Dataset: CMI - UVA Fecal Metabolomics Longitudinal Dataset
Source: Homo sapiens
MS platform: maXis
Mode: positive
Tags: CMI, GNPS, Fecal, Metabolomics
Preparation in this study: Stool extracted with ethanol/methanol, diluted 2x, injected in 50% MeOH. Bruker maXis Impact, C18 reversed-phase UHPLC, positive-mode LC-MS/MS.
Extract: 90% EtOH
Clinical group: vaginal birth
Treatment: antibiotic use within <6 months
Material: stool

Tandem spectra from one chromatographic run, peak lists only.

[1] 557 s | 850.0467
108.087; I=11
115.076; I=11
117.093; I=15
137.107; I=13
166.127; I=16
175.134; I=10
227.929; I=17
233.182; I=8
245.936; I=15
246.920; I=5
247.933; I=6
248.918; I=6
693.997; I=6
808.005; I=100
809.002; I=21
845.648; I=6
846.630; I=14
847.643; I=9

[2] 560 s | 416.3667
95.088; I=2
107.049; I=2
123.081; I=6
135.085; I=3
137.060; I=1
149.097; I=3
150.069; I=14
151.077; I=62
152.081; I=8
153.086; I=2
163.075; I=4
163.114; I=2
175.108; I=2
177.093; I=5
191.110; I=16
192.111; I=3
205.122; I=4
416.368; I=100

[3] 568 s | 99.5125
78.999; I=18
88.005; I=49
97.011; I=100
98.007; I=37

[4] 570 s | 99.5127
84.945; I=52
88.009; I=100
97.012; I=72

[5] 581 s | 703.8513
79.066; I=8
87.043; I=42
99.080; I=24
101.098; I=15
108.086; I=50
115.076; I=30
117.092; I=100
118.094; I=7
137.106; I=11
157.122; I=10
166.132; I=9
175.133; I=57
233.177; I=28
283.262; I=6
291.220; I=11
309.282; I=11
310.276; I=6
365.136; I=6

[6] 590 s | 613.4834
81.071; I=10
93.049; I=3
93.070; I=4
95.089; I=4
109.102; I=4
123.120; I=4
131.085; I=3
157.099; I=4
253.195; I=4
283.266; I=4
310.284; I=4
311.301; I=4
337.166; I=5
411.365; I=100
412.366; I=41
413.371; I=8
610.368; I=29
611.361; I=8

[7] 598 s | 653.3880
81.031; I=7
99.080; I=6
108.086; I=12
117.091; I=7
119.097; I=7
157.125; I=4
166.127; I=5
175.135; I=9
186.128; I=6
248.062; I=5
264.274; I=5
337.110; I=35
338.120; I=8
371.232; I=5
563.379; I=4
621.422; I=5
632.633; I=6
653.390; I=100

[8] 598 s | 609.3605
93.069; I=3
95.088; I=6
101.073; I=3
117.956; I=3
126.028; I=4
197.105; I=3
257.151; I=3
265.143; I=5
266.293; I=3
270.135; I=3
271.115; I=4
279.091; I=4
309.284; I=3
313.924; I=3
444.241; I=3
533.472; I=3
606.509; I=3
609.362; I=100

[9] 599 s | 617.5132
108.091; I=5
197.076; I=6
212.915; I=8
246.922; I=6
267.939; I=6
284.819; I=8
285.231; I=5
292.929; I=5
307.304; I=6
313.039; I=6
320.297; I=8
323.256; I=6
329.137; I=8
442.294; I=5
464.971; I=5
614.515; I=8
615.501; I=14
617.516; I=100

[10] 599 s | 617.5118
80.054; I=7
95.087; I=7
109.102; I=7
175.117; I=6
184.974; I=6
190.902; I=8
241.075; I=6
247.935; I=5
271.003; I=6
277.148; I=5
287.952; I=5
289.944; I=5
305.176; I=6
329.158; I=5
395.377; I=6
449.252; I=6
615.514; I=5
617.511; I=100

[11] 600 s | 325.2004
84.052; I=11
115.966; I=7
116.974; I=19
121.064; I=11
126.843; I=8
169.050; I=9
233.903; I=14
234.909; I=8
238.879; I=10
243.886; I=22
256.893; I=13
259.884; I=8
261.893; I=34
262.903; I=9
269.143; I=7
281.897; I=9
283.126; I=10
325.199; I=100

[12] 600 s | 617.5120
123.045; I=4
123.113; I=4
132.987; I=5
135.102; I=4
137.099; I=4
162.963; I=4
189.947; I=4
279.127; I=5
291.938; I=5
299.187; I=4
311.294; I=6
321.245; I=9
333.204; I=6
352.419; I=4
448.316; I=5
554.540; I=4
615.529; I=6
617.511; I=100
